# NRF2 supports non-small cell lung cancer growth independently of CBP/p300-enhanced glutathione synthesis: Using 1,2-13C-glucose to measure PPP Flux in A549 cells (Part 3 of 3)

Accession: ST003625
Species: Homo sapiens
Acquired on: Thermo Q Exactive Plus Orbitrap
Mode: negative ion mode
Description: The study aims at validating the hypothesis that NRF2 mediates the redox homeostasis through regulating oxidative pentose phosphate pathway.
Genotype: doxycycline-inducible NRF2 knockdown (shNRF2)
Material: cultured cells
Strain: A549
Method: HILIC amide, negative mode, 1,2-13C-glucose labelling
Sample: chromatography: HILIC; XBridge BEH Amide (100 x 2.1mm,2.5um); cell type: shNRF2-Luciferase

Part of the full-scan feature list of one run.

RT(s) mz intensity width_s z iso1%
62 121.028 9.3e5 4 - -
63 134.046 2.4e6 6 - -
63 159.065 2.3e6 5 1 8
63 65.013 1.9e6 3 1 4
63 447.135 1.3e6 3 1 26
63 141.016 5.2e6 2 - -
63 115.075 4.5e6 5 1 7
63 199.007 2.2e6 4 1 9
63 415.282 2.1e6 3 1 23
63 137.023 2.0e6 4 1 8
63 418.256 1.8e6 3 1 22
63 293.176 1.2e6 3 1 23
63 248.080 6.7e5 4 2 25
63 323.234 5.0e5 3 1 21
63 153.981 1.1e6 2 - -
63 391.237 6.5e5 3 1 23
63 167.931 5.3e5 5 - -
63 109.040 4.9e5 4 - -
64 99.019 6.2e5 4 - -
64 200.049 1.1e6 2 1 11
64 228.045 6.2e5 2 1 13
64 171.011 4.5e5 3 - -
64 157.123 2.7e6 3 1 11
64 174.022 9.2e5 3 - -
64 116.927 2.9e6 2 - -
64 96.959 8.7e5 3 - -
64 172.957 5.3e5 5 - -
64 180.033 4.8e5 3 - -
65 82.953 3.6e6 3 - -
65 84.950 1.2e6 3 - -
65 165.019 5.7e5 10 1 12
65 141.016 5.1e6 8 - -
65 129.018 1.3e6 1 - -
65 115.003 1.8e6 1 - -
65 143.070 7.1e5 4 - -
66 589.383 7.6e5 3 1 32
66 297.147 5.1e5 3 - -
67 97.040 6.6e5 3 - -
67 231.944 5.2e5 3 - -
67 221.082 1.3e6 3 1 16
67 85.028 8.2e5 2 - -
67 401.266 4.7e6 2 1 22
67 115.003 4.2e6 3 1 6
67 170.118 1.7e6 3 1 9
67 209.949 6.9e5 2 1 14
67 162.913 4.3e5 1 - -
68 129.018 3.5e6 2 1 5
68 134.894 1.1e6 3 - -
68 182.045 6.4e5 3 - -
68 161.913 4.5e6 3 - -
68 353.049 2.4e6 2 1 23
68 110.975 1.4e6 4 - -
68 71.013 8.9e5 4 - -
68 248.894 7.4e5 3 - -
68 291.041 6.5e5 4 - -
68 162.913 5.2e5 2 1 15
68 129.018 3.5e6 3 - -
69 213.124 1.0e6 2 1 14
69 115.920 5.0e5 3 - -
69 243.899 4.8e5 3 - -
69 406.257 8.1e5 2 1 25
69 387.251 6.1e5 4 1 24
69 248.963 4.0e5 1 - -
70 560.876 1.2e6 8 - -
70 575.367 5.3e6 3 1 30
70 150.920 5.6e5 5 - -
70 572.392 4.0e5 2 1 31
70 101.060 7.5e5 5 - -
70 117.045 4.5e5 2 - -
70 256.119 2.1e6 4 1 14
70 155.034 4.9e5 3 - -
70 818.593 4.6e5 3 1 43
71 217.988 7.0e5 3 - -
71 562.875 4.7e5 7 - -
71 437.803 4.5e5 6 - -
71 447.283 2.0e6 2 1 18
71 447.247 1.3e6 2 1 26
71 376.209 4.5e5 2 - -
71 577.383 8.3e5 1 1 23
71 211.058 4.1e5 3 - -
72 95.951 7.8e5 2 - -
72 112.954 5.0e5 2 - -
72 418.220 1.5e6 2 1 17
72 561.351 1.2e6 2 1 25
72 68.013 1.1e6 4 - -
72 263.046 7.0e5 2 - -
72 267.091 5.4e5 66 - -
72 462.246 5.3e5 2 1 17
73 285.126 2.7e6 2 1 15
73 164.035 1.4e6 2 1 9
73 133.991 1.3e6 2 - -
73 170.055 9.2e5 2 - -
73 348.122 8.6e5 2 1 16
73 237.062 4.4e5 2 - -
73 185.118 4.2e5 2 - -
73 171.102 1.0e6 3 1 13
73 134.894 8.6e5 4 - -
73 265.075 5.8e5 5 - -
73 65.013 1.7e6 4 - -
73 575.223 7.3e5 2 - -
73 145.050 6.1e5 7 - -
74 392.241 2.4e6 2 1 18
74 173.118 1.8e6 1 1 8
74 396.087 1.1e6 2 1 24
74 389.266 1.0e6 1 1 19
74 94.994 6.7e5 2 - -
74 141.016 4.3e6 2 - -
74 242.176 2.9e6 2 1 14
74 619.393 2.6e6 2 1 33
74 556.397 2.4e6 2 1 34
74 289.102 2.1e6 2 1 13
74 433.267 1.5e6 3 1 20
74 199.145 1.3e6 1 - -
74 399.287 9.0e5 1 1 21
74 391.286 8.7e5 2 1 28
74 462.283 6.4e5 2 - -
74 430.293 3.9e5 2 - -
74 528.274 1.3e6 2 1 29
74 245.151 8.3e5 2 1 11
74 761.582 8.2e5 2 1 41
74 216.830 6.2e5 10 - -
74 121.040 6.0e5 2 - -
74 127.896 5.2e5 19 - -
74 157.086 4.6e5 8 - -
74 223.798 4.1e5 2 - -
74 346.872 1.2e6 6 - -
74 448.267 8.7e5 2 - -
74 348.870 8.0e5 9 - -
74 385.271 7.8e5 2 1 27
74 485.283 5.6e5 2 - -
74 573.351 4.1e5 2 1 35
75 123.901 3.5e6 15 - -
75 307.112 1.3e6 2 1 18
75 419.252 8.5e5 2 1 23
75 582.378 8.2e5 2 1 34
75 370.108 6.6e5 2 - -
75 385.235 5.0e5 2 - -
75 422.251 4.3e5 2 - -
75 448.231 4.1e5 2 - -
75 125.899 1.4e6 12 - -
75 187.061 2.4e6 7 1 10
75 125.060 6.7e5 7 - -
75 146.965 3.9e6 3 - -
75 605.377 1.9e6 2 1 34
76 65.013 3.2e6 1 - -
76 554.347 1.3e6 2 1 29
76 186.113 1.0e6 7 1 13
76 134.046 2.6e6 17 - -
76 542.382 2.4e6 4 1 32
76 116.928 1.8e6 2 - -
77 355.224 4.0e5 5 - -
77 133.991 1.1e6 4 - -
77 136.990 5.8e5 7 - -
77 65.013 1.8e6 2 - -
77 122.975 1.1e6 2 - -
77 89.940 4.9e5 10 - -
77 214.108 3.0e6 6 1 12
77 132.867 5.1e5 4 - -
78 179.055 4.3e5 98 - -
78 434.251 4.3e6 4 1 22
78 119.016 7.6e5 49 - -
78 87.044 7.1e5 5 - -
78 407.232 5.6e5 4 - -
78 148.906 4.3e5 5 - -
78 127.000 9.6e5 26 - -
78 131.034 8.2e5 4 1 9
78 172.957 5.4e5 6 - -
79 122.975 1.2e6 4 - -
79 116.928 2.2e6 6 - -
79 173.045 8.8e5 5 - -
79 171.029 5.3e5 11 - -
80 372.259 2.5e6 7 1 13
80 339.229 8.1e5 7 1 21
80 80.916 1.6e6 1 - -
80 78.918 1.6e6 1 - -
81 61.017 5.2e6 1 - -
81 65.013 1.9e6 2 - -
81 163.896 8.9e5 14 - -
81 165.894 8.5e5 14 - -
82 65.013 2.8e6 2 - -
82 258.782 1.8e6 12 - -
82 248.963 4.0e5 13 - -
82 146.907 5.4e5 2 - -
83 141.016 5.2e6 2 - -
83 260.781 9.6e5 12 - -
83 141.016 5.1e6 1 - -
84 256.784 9.4e5 11 - -
84 65.013 2.1e6 3 - -
84 112.998 1.3e6 5 - -
84 313.696 6.8e5 10 - -
85 311.698 6.5e5 11 - -
85 167.851 4.0e6 12 - -
85 220.767 4.1e5 13 - -
86 182.824 2.1e6 10 - -
86 171.847 1.8e6 12 - -
86 184.822 1.1e6 10 - -
86 392.820 2.2e6 12 1 3
86 61.987 1.6e6 2 - -
86 390.822 1.5e6 12 - -
86 180.826 1.1e6 10 - -
86 146.907 6.0e5 4 - -
86 248.985 3.9e5 13 - -
87 303.681 6.0e5 12 - -
87 179.844 4.8e5 10 - -
87 222.765 1.0e6 13 - -
87 224.763 7.5e5 12 - -
87 181.842 4.9e5 10 - -
88 168.998 6.2e5 9 - -
88 622.308 4.6e5 13 - -
88 248.985 3.9e5 27 - -
89 65.013 2.0e6 3 - -
89 454.183 1.3e6 12 - -
89 215.148 4.6e5 8 - -
89 624.306 4.4e5 12 - -
89 394.818 6.7e5 12 - -
89 301.683 5.4e5 11 - -
89 116.928 1.4e6 5 - -
90 178.843 4.2e6 10 - -
90 180.841 4.2e6 10 - -
90 99.044 4.3e5 6 - -
91 214.144 3.6e6 7 - -
91 134.894 8.7e5 6 - -
92 61.987 2.8e6 6 - -
92 116.927 2.6e6 3 - -
93 434.251 1.4e6 5 1 21
93 116.927 2.6e6 1 - -
93 65.013 2.1e6 3 - -
94 307.112 4.5e5 11 - -
94 65.013 2.8e6 1 - -
94 166.050 2.1e6 5 1 9
94 180.030 3.9e5 11 - -
95 543.385 4.2e5 7 - -
95 172.957 4.0e5 6 - -
95 65.013 1.7e6 1 - -
95 542.382 1.4e6 8 - -
95 111.019 8.9e5 6 - -
96 90.018 2.3e6 1 - -
97 157.050 1.8e6 11 - -
97 357.240 1.7e6 9 1 21
97 125.899 7.3e5 12 - -
97 131.034 6.2e5 21 - -
97 65.013 3.1e6 3 1 3
97 123.901 2.0e6 8 - -
97 122.975 1.4e6 5 - -
97 87.044 9.5e5 20 - -
97 146.907 8.6e5 12 - -
97 148.906 4.3e5 3 - -
97 159.102 4.2e5 4 - -
97 127.039 4.1e5 12 - -
98 61.987 5.0e6 3 - -
98 420.236 4.6e5 8 - -
98 214.832 4.8e5 21 - -
98 141.016 5.3e6 2 - -
98 87.008 4.4e6 2 - -
99 122.975 1.4e6 2 - -
99 181.014 8.5e5 6 1 11
99 89.014 4.6e6 1 - -
100 148.906 4.8e5 8 - -
100 103.955 3.9e5 32 - -
100 174.996 6.8e5 17 - -
101 134.046 2.1e6 3 - -
101 65.013 2.1e6 4 - -
101 146.907 9.3e5 22 - -
102 137.986 6.0e5 3 - -
102 212.834 4.7e5 22 - -
102 141.016 5.2e6 3 - -
102 146.965 2.6e6 9 - -
103 134.046 1.9e6 9 - -
103 202.108 7.0e5 18 - -
103 61.017 5.1e6 20 - -
104 141.016 4.8e6 1 - -
104 123.901 2.0e6 9 - -
104 122.975 1.4e6 5 - -
104 101.023 4.3e5 10 - -
104 171.066 1.0e6 8 - -
105 141.016 4.7e6 6 - -
106 159.065 4.4e5 12 - -
107 192.066 2.5e6 17 - -
107 148.906 4.0e5 3 - -
108 168.066 1.0e6 11 - -
108 97.065 6.5e5 11 - -
108 122.975 1.4e6 3 - -
108 65.013 1.7e6 3 - -
108 92.022 4.9e5 20 - -
109 125.899 5.5e5 3 - -
110 88.011 8.3e5 21 - -
110 125.899 5.5e5 1 - -
110 82.953 8.9e5 22 - -
111 200.016 1.1e6 20 - -
111 202.023 7.7e5 17 - -
111 401.078 6.4e5 13 - -
111 158.938 6.0e5 17 - -
111 203.056 4.1e5 15 - -
112 203.026 2.3e6 20 - -
112 134.046 1.8e6 3 - -
112 117.928 1.2e6 6 - -
112 172.021 6.9e5 24 - -
112 125.899 5.7e5 2 - -
112 136.891 5.5e5 6 - -
112 134.894 1.8e6 6 - -
112 229.144 4.9e5 3 1 18
112 141.016 4.3e6 3 - -
112 99.008 5.0e5 4 - -
113 176.038 1.1e6 18 - -
113 123.901 1.5e6 4 - -
113 122.975 1.3e6 1 - -
114 116.933 3.9e6 11 - -
114 73.028 1.0e6 3 - -
115 141.016 4.1e6 3 - -
115 123.901 1.9e6 2 - -
115 248.987 4.1e5 17 - -
115 134.046 1.6e6 4 - -
115 125.899 6.6e5 5 - -
116 165.018 1.0e6 6 - -
117 96.975 5.7e5 15 - -
117 116.927 2.5e6 6 - -
117 457.165 1.7e6 9 1 26
118 233.103 4.8e6 4 1 12
118 122.975 1.6e6 7 - -
118 624.354 6.7e5 9 - -
118 141.016 4.4e6 2 - -
118 160.935 4.1e6 12 - -
118 277.110 4.1e5 4 - -
118 158.081 3.5e6 18 - -
118 159.938 1.0e6 11 - -
119 123.901 2.0e6 4 - -
119 470.248 7.9e5 7 1 26
119 339.229 6.6e5 8 - -
119 79.956 4.8e5 7 - -
119 359.246 1.5e6 7 - -
119 135.970 8.9e5 47 - -
119 481.223 4.9e5 8 1 31
119 195.078 4.7e5 6 - -
119 441.201 5.4e5 8 - -
120 248.985 3.9e5 6 - -
120 166.017 1.2e6 4 1 9
120 125.899 6.9e5 3 - -
120 137.035 4.8e6 2 1 7
120 455.223 6.3e5 7 - -
120 65.013 2.0e6 4 - -
120 161.935 5.5e5 11 - -
120 248.963 4.7e5 16 - -
121 134.046 1.9e6 4 - -
121 93.045 1.0e6 4 1 8
121 123.901 1.9e6 2 - -
122 117.055 1.2e6 2 - -
122 189.076 8.6e5 3 1 11
122 61.017 4.5e6 1 - -
122 141.016 4.5e6 5 - -
122 125.899 9.3e5 2 - -
122 105.016 5.1e5 5 - -
123 134.046 1.7e6 1 - -
123 125.096 1.1e6 9 - -
123 117.055 1.8e6 2 1 7
123 94.924 1.2e6 1 - -
124 92.927 2.6e6 1 - -
124 174.963 4.0e5 2 - -
124 132.867 1.9e6 1 - -
124 61.017 4.9e6 1 - -
124 125.899 1.8e6 4 - -
124 117.055 1.6e6 3 1 8
125 393.217 5.2e6 3 1 20
125 122.975 1.5e6 22 - -
125 564.343 1.4e6 3 1 39
125 96.975 6.3e5 2 - -
125 240.028 5.4e5 4 - -
125 277.140 4.4e5 3 - -
125 194.905 1.7e6 2 - -
125 268.117 7.7e5 4 - -
125 286.039 5.8e5 2 - -
125 154.936 5.1e5 4 - -
125 268.801 4.4e5 6 - -
125 167.836 1.4e6 21 - -
125 244.072 7.7e5 3 - -
125 128.009 5.2e5 2 - -
126 132.867 4.2e6 2 - -
126 152.883 4.0e5 4 - -
126 348.870 3.3e6 22 - -
126 152.939 1.8e6 4 - -
126 373.235 1.5e6 3 1 23
126 168.102 8.7e5 3 - -
126 350.867 8.0e5 7 - -
126 224.068 7.9e5 8 - -
126 446.768 5.7e5 4 - -
126 142.123 1.8e6 3 - -
126 223.798 4.5e5 6 - -
126 444.254 4.2e5 4 - -
126 132.867 4.8e6 1 - -
126 187.110 2.3e6 3 - -
126 153.868 5.2e5 12 - -
126 259.059 4.8e5 7 - -
126 444.771 4.2e5 3 - -
127 339.229 8.1e5 5 1 22
127 150.886 3.9e5 10 - -
127 137.891 5.6e5 40 - -
127 258.055 3.0e6 8 - -
127 186.028 7.9e5 4 - -
127 168.024 7.0e5 3 - -
128 169.833 1.7e6 22 - -
128 125.899 1.9e6 15 - -
